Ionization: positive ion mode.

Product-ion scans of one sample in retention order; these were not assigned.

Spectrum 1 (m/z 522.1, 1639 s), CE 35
345.1:100 346.1:100

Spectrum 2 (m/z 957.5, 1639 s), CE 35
549.5:31 585.1:56 586.2:99 756.2:100 883.6:61 939.4:22

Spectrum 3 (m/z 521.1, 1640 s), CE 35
345.1:100

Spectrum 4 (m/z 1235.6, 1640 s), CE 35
467.3:10 782.3:15 791.2:17 875.6:6 933.1:18 947.3:8 961.4:5 965.9:39 986.7:7 1055.3:5 1102.4:29 1142.3:27 1156.1:15 1161.8:10 1185.2:34 1188.1:57 1191.2:29 1194.6:80 1196.4:9 1200.1:56 1201.6:100 1202.8:31 1206.7:11 1207.4:11 1208.8:7 1209.8:75 1212.1:18 1213.9:60

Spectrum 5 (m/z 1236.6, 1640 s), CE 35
505.4:4 566.7:64 630.4:7 748.6:29 872.7:27 884.8:33 944.5:46 979.4:31 1030.9:21 1060.3:40 1072.6:22 1097.6:37 1118.3:12 1131.3:35 1143.4:45 1151.8:54 1159.3:24 1179.8:66 1203.9:99 1207.9:15 1215.1:100 1220.1:9 1220.8:64

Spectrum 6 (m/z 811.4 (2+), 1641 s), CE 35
666.2:16 680.2:51 680.9:11 722.7:13 736.7:100 737.4:25 788.3:15 788.9:7 793.2:6 793.9:5 1065.4:5 1066.4:7 1164.5:11 1165.5:18 1166.6:4 1221.7:5 1222.6:6

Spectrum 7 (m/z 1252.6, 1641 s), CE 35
731.3:76 1222.2:100

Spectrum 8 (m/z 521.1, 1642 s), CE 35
345.0:100

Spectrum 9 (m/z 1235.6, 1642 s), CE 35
370.6:5 376.0:8 403.4:8 825.2:11 874.6:6 912.6:4 966.2:35 986.2:11 1029.2:100 1076.9:25 1144.1:5 1189.1:79 1191.4:60 1199.7:47 1202.8:80 1204.4:94 1209.1:41 1213.2:12 1214.2:6 1216.0:52

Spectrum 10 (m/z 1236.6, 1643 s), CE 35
760.9:22 893.1:6 957.1:5 1054.7:42 1057.2:100 1059.5:46 1087.7:24 1144.1:11 1172.8:13 1175.8:16 1197.7:27 1202.1:23 1205.6:6 1206.9:21 1211.8:22

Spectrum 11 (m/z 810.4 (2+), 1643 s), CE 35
666.5:12 680.2:59 680.9:14 722.6:13 727.6:6 736.7:100 737.4:31 788.2:18 788.9:8 793.6:11 995.5:4 1065.5:7 1066.5:8 1164.5:13 1165.5:17 1166.5:5 1221.6:5 1222.6:6

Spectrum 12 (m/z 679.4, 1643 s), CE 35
206.7:10 229.1:11 341.4:23 345.2:14 373.2:12 395.0:10 401.0:13 464.2:18 472.1:14 485.1:21 490.4:25 494.0:10 497.0:15 503.0:17 514.1:24 515.9:11 517.5:10 522.2:24 574.8:12 615.2:22 633.4:39 643.9:20 645.3:23 646.1:10 647.4:100 652.3:12 661.2:54 668.1:23

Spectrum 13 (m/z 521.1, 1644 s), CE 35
345.1:100

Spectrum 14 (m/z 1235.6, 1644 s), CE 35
906.3:14 964.9:9 974.1:100 1151.5:19 1152.5:8 1176.2:39 1183.5:49 1184.7:30 1188.3:79 1193.9:40 1194.8:81 1196.3:16 1201.3:41 1202.4:75 1211.8:18 1216.6:6 1218.1:7

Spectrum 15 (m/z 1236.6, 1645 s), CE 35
636.7:9 686.6:13 694.4:36 902.6:12 906.1:14 919.0:9 979.3:14 1052.5:12 1057.0:37 1057.8:66 1058.8:19 1059.7:53 1066.0:24 1073.9:39 1087.1:16 1096.1:24 1140.2:12 1146.2:16 1166.8:14 1197.6:17 1201.3:64 1204.5:52 1205.9:69 1208.3:15 1208.9:41 1212.6:39 1213.6:40 1217.6:100

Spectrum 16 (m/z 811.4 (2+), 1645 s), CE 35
666.4:20 680.3:61 680.9:15 722.4:6 723.2:10 727.7:5 736.8:100 737.5:32 788.6:23 793.6:13 1066.4:9 1067.2:4 1164.5:10 1165.5:20 1166.6:8 1221.6:6 1222.6:7

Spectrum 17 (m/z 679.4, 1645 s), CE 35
289.5:26 305.2:13 341.5:30 344.4:16 347.2:11 413.3:12 448.8:16 484.8:24 485.5:17 505.8:11 516.5:12 517.5:15 522.3:19 548.4:17 572.5:26 584.5:100 591.7:59 603.6:11 617.0:50 629.1:40 636.1:25 647.3:70 648.4:30 650.2:12 661.1:68 666.2:78 670.8:27 675.3:12

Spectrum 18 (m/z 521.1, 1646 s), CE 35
345.1:100

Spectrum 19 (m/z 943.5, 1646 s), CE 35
671.5:77 717.3:13 800.2:36 801.9:95 857.1:48 914.6:100

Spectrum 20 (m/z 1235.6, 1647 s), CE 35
714.7:11 730.9:13 743.1:9 823.8:14 920.8:12 965.5:41 1008.8:20 1015.6:16 1105.9:7 1124.2:12 1148.6:8 1174.0:39 1180.7:35 1190.2:23 1191.3:100 1194.4:95 1197.6:9 1200.9:36 1202.1:11 1203.0:62 1206.0:50 1206.8:8 1208.4:11 1211.1:12 1213.7:15 1215.3:21 1217.4:24 1218.8:9

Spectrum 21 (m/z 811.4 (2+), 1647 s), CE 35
666.3:13 680.3:45 722.9:13 728.0:5 736.9:100 788.5:21 793.8:4 1066.5:6 1164.6:6 1165.5:13 1166.5:6 1221.7:5 1222.6:6

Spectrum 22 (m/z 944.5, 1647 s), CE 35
558.4:85 683.9:100 748.5:55 926.5:30

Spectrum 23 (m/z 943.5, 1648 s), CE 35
425.9:28 506.5:28 792.3:24 793.5:30 837.0:100 847.6:18 881.7:29 925.4:44

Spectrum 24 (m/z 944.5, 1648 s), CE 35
384.2:6 435.9:22 443.1:18 606.3:17 750.2:11 883.2:7 898.4:5 900.9:9 907.3:100

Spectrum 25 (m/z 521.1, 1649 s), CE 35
345.0:100

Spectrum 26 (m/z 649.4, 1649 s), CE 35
289.2:30 302.4:45 340.3:17 360.2:42 369.6:18 396.9:22 413.0:24 437.1:30 455.0:50 456.3:46 500.8:21 521.1:19 532.4:19 551.5:65 559.0:23 561.2:52 578.8:27 603.6:19 613.1:33 614.3:42 631.0:65 631.6:38 632.5:23 633.5:100 634.6:81 636.1:44 637.6:36 640.0:39

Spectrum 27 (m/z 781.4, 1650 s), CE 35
342.6:13 345.9:8 471.1:10 526.3:8 541.5:17 552.4:8 571.7:14 572.5:12 583.3:16 676.5:9 680.9:15 699.8:19 708.2:53 710.4:9 718.9:16 719.5:17 721.2:8 729.6:34 732.2:36 738.5:15 745.3:30 746.9:14 748.3:27 751.2:40 752.0:79 757.9:100 759.9:34 762.9:17

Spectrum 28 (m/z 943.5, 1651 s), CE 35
515.0:12 527.3:19 597.7:7 610.6:21 820.5:19 910.0:41 910.8:27 931.7:100

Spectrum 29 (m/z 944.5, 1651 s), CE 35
610.4:51 768.0:13 782.5:100 828.3:83 880.8:54 900.5:71

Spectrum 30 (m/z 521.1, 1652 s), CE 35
345.1:100

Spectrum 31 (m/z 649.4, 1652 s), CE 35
326.4:12 360.3:19 369.2:21 392.2:15 397.1:16 457.1:42 469.2:14 472.9:28 493.8:18 495.0:25 496.1:18 506.6:10 513.1:36 553.8:38 559.5:30 562.6:43 577.4:20 579.9:11 585.9:72 602.8:17 605.2:27 607.2:12 610.5:19 611.9:71 617.1:54 620.2:15 631.3:100 633.7:81

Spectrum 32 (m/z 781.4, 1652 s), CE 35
437.8:29 468.3:19 506.3:39 588.1:25 597.0:71 605.9:24 614.0:20 629.0:54 651.1:27 653.1:100 659.3:20 686.5:69 687.1:31 689.1:64 689.8:18 692.3:19 701.1:93 718.9:29 738.3:39 745.0:22 746.7:80 747.8:37 753.7:28 754.8:36 763.4:96 766.4:20 769.0:60 770.4:30

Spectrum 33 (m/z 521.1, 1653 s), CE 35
345.1:100

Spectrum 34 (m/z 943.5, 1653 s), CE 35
296.0:25 423.4:22 622.3:16 914.7:62 925.4:100

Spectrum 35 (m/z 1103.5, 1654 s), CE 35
391.3:11 416.1:10 485.4:44 486.3:30 487.1:26 608.3:47 610.3:11 620.4:20 648.4:76 649.4:30 665.2:41 666.2:100 667.4:21 671.3:14 714.7:10 757.0:26 883.2:14 893.3:18 914.3:33 958.8:33 980.6:13 989.4:14 990.5:14 1032.7:29 1074.7:10 1077.4:24 1084.5:17 1085.5:62

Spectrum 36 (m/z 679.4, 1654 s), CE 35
355.2:35 373.4:64 435.8:19 457.3:100 459.2:30 478.2:21 489.9:18 502.9:39 521.9:25 526.3:39 554.0:64 558.7:20 560.9:35 570.9:19 582.5:76 588.9:17 609.1:30 618.5:26 619.9:27 629.0:26 629.6:56 633.3:23 635.1:45 638.0:17 643.3:50 647.2:81 661.4:87 665.9:51

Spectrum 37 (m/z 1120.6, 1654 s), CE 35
612.3:52 882.6:28 902.5:77 1003.7:100 1050.2:86 1102.4:16

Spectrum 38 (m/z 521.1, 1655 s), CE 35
345.1:100

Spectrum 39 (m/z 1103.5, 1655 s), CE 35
339.0:12 486.4:24 487.2:39 504.2:20 599.1:13 649.3:22 665.4:41 666.3:100 667.2:31 720.0:21 731.5:10 747.4:9 790.6:9 805.5:9 811.9:9 822.6:12 823.2:12 877.1:57 892.5:15 905.5:12 927.3:11 998.3:16 1037.8:13 1041.3:13 1057.7:21 1077.2:30 1085.0:23 1085.7:62

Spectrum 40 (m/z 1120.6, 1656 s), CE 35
471.2:14 541.9:6 602.9:20 871.8:13 910.2:23 950.7:39 982.5:100 1007.9:16 1029.3:25 1030.3:7 1032.5:61 1081.7:41 1093.4:14 1094.9:96

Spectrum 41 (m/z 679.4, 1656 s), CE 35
284.0:50 324.4:31 339.4:15 357.6:45 385.3:24 396.8:25 400.7:67 415.6:10 455.4:19 484.7:19 490.0:19 503.0:30 510.2:21 517.1:37 522.1:29 554.2:91 560.8:15 583.5:100 606.8:19 629.0:80 633.0:22 647.4:57 651.4:32 653.5:19 660.9:56 661.5:37 665.7:70 670.4:37

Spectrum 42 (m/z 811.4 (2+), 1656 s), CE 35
666.2:14 667.0:4 680.2:48 680.9:15 723.0:14 736.7:100 737.5:19 788.0:5 788.6:15 793.2:5 793.8:6 1065.4:5 1066.5:6 1164.5:10 1165.5:16 1166.6:7 1221.5:4 1222.5:6

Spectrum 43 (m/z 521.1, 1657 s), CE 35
345.0:100

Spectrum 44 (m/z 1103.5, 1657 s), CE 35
485.6:18 486.6:31 505.1:15 618.4:8 647.3:13 648.4:36 649.1:24 665.4:49 666.3:100 667.3:23 692.6:17 712.7:12 747.1:19 822.4:40 866.5:19 892.6:18 915.9:11 971.1:37 971.8:31 972.5:13 980.4:31 1020.4:13 1044.7:19 1045.4:12 1063.8:18 1076.9:34 1084.6:32 1085.5:63

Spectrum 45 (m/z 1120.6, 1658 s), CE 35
633.3:10 766.0:12 889.6:22 897.1:41 910.6:55 958.6:56 969.4:55 1088.3:13 1094.8:85 1101.6:100 1102.4:14

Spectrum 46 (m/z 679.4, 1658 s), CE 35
197.0:30 243.5:11 273.9:34 286.7:14 289.3:20 347.1:13 366.5:6 424.4:13 431.6:6 455.2:14 457.0:7 459.4:10 475.3:18 489.9:18 508.4:21 517.4:68 522.1:39 564.3:32 587.5:35 604.0:22 620.2:49 628.9:12 643.0:10 644.4:11 647.2:23 650.4:8 661.1:100 666.0:83

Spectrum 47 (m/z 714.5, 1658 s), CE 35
359.9:15 561.0:19 643.7:13 678.5:16 685.1:11 685.8:12 695.2:14 697.1:100 698.2:12

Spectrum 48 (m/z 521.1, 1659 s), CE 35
345.1:100

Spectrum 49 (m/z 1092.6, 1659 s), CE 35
619.7:18 624.3:4 812.5:11 877.3:100 930.6:6 942.3:10 999.5:6 1013.8:27 1028.8:9 1046.2:5 1074.5:4 1075.3:15

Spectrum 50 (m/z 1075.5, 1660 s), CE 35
560.4:10 694.6:56 738.1:27 843.1:9 913.3:18 1054.9:8 1057.0:100

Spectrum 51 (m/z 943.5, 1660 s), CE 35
472.5:21 536.2:28 763.6:7 822.2:21 878.8:100 920.3:36 925.5:52 926.1:35
